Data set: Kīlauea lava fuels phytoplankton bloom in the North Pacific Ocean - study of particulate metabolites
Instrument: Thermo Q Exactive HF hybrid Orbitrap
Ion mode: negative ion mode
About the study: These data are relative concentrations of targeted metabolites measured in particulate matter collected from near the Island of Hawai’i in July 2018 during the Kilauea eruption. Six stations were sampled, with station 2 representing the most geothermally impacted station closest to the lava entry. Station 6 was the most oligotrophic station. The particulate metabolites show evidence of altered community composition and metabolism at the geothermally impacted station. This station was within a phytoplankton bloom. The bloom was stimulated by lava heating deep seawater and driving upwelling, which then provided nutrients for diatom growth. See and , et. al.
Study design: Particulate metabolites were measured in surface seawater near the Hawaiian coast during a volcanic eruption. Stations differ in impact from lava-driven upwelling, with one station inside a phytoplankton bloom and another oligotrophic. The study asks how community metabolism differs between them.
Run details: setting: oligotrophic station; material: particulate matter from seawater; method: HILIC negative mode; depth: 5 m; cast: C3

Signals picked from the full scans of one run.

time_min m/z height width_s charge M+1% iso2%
12.79 132.0558 2.6e5 7 - - -
12.79 109.0396 2.5e5 7 - - -
12.79 237.1246 1.6e5 154 - - -
12.79 257.9394 8.1e4 10 - - -
12.79 61.0092 6.7e4 6 - - -
12.79 133.0510 6.2e4 7 - - -
12.81 87.0440 1.6e5 159 - - -
12.81 92.0494 1.4e5 11 - - -
12.81 104.9852 1.0e5 113 - - -
12.82 89.0232 8.2e4 60 - - -
12.84 167.8361 6.8e4 6 - - -
12.84 311.3984 5.4e4 13 - - -
12.85 157.0150 2.9e5 76 - - -
12.85 61.0270 1.8e5 22 - - -
12.87 114.9352 3.1e5 10 - - -
12.87 93.0334 1.7e5 82 - - -
12.87 135.9817 7.3e4 19 - - -
12.87 84.0079 6.0e4 7 - - -
12.88 60.8694 3.0e5 14 - - -
12.88 227.7172 1.1e5 13 - - -
12.88 61.0089 7.1e4 8 - - -
12.88 111.9258 5.5e4 10 - - -
12.90 141.0006 1.6e5 30 - - -
12.91 61.0168 1.4e5 24 - - -
12.91 78.9579 1.0e5 25 - - -
12.91 222.9299 5.9e4 27 - - -
12.93 350.8675 1.4e5 60 - - -
12.93 316.0457 7.8e4 9 - - -
12.93 95.9566 5.9e4 11 - - -
12.95 123.0554 6.2e4 7 - - -
12.96 157.9971 6.0e4 15 - - -
12.98 145.0511 3.0e5 16 - - -
12.98 121.0509 1.1e5 17 - - -
12.98 98.0236 1.0e5 37 - - -
12.98 118.0402 8.3e4 6 - - -
12.98 169.8334 7.5e4 10 - - -
12.98 211.2816 6.8e4 10 - - -
12.98 210.9383 6.3e4 17 - - -
12.98 111.0189 6.1e4 6 - - -
12.98 193.9729 5.2e4 7 - - -
12.99 112.9982 6.7e4 7 - - -
13.01 150.9585 1.1e5 18 - - -
13.01 85.0283 9.5e4 9 - - -
13.01 129.0183 8.3e4 6 - - -
13.01 138.0188 7.1e4 19 - - -
13.01 114.9193 4.8e4 16 - - -
13.05 227.7145 1.1e5 28 - - -
13.05 61.0082 7.8e4 7 - - -
13.05 348.9132 6.2e4 7 - - -
13.05 61.0368 6.1e4 10 - - -
13.07 61.0271 1.6e5 11 - - -
13.07 102.0265 1.4e5 6 - - -
13.07 96.9534 6.4e4 10 - - -
13.08 158.0075 2.3e5 153 - - -
13.08 120.0372 1.4e5 7 - - -
13.10 164.9387 5.1e4 4 - - -
13.11 60.9667 1.2e5 25 - - -
13.13 73.0283 2.2e5 12 - - -
13.13 147.0290 1.8e5 9 - - -
13.13 135.9817 7.7e4 10 - - -
13.13 99.0077 4.6e4 6 - - -
13.15 60.9568 1.5e5 14 - - -
13.15 421.0760 9.8e4 6 - - -
13.16 199.1698 9.6e4 7 - - -
13.16 130.9827 6.9e4 28 - - -
13.18 103.9978 1.0e5 23 - - -
13.18 103.0389 5.0e4 15 - - -
13.19 323.0289 1.1e5 15 - - -
13.19 94.9631 9.6e4 79 - - -
13.19 87.0076 8.7e4 61 - - -
13.19 224.9185 8.1e4 22 - - -
13.21 222.9299 7.8e4 32 - - -
13.21 208.9407 7.2e4 17 - - -
13.21 164.9387 6.1e4 7 - - -
13.21 84.0079 5.9e4 10 - - -
13.22 60.8695 3.1e5 7 - - -
13.22 171.1384 9.6e4 68 - - -
13.24 138.0187 8.5e4 24 - - -
13.24 129.0547 6.2e4 7 - - -
13.24 85.0284 5.0e4 7 - - -
13.25 117.0397 1.7e5 118 - - -
13.25 115.0391 1.1e5 44 - - -
13.28 145.0134 1.0e5 8 - - -
13.28 60.9736 8.4e4 26 - - -
13.30 214.0810 2.3e5 12 - - -
13.30 61.0270 1.6e5 31 - - -
13.30 129.0911 8.8e4 21 - - -
13.30 161.0448 8.7e4 10 - - -
13.30 219.0360 8.6e4 9 - - -
13.30 84.0079 5.2e4 6 - - -
13.31 101.0233 1.3e5 13 - - -
13.31 61.0043 8.6e4 30 - - -
13.33 179.0555 3.1e5 8 - - -
13.33 284.2681 6.8e4 24 - - -
13.33 126.9026 5.3e4 7 - - -
13.35 199.1700 7.8e4 9 - - -
13.36 61.0092 8.5e4 31 - - -
13.38 61.0093 1.3e5 23 - - -
13.38 60.9739 1.3e5 12 - - -
13.39 60.9567 1.8e5 25 - - -
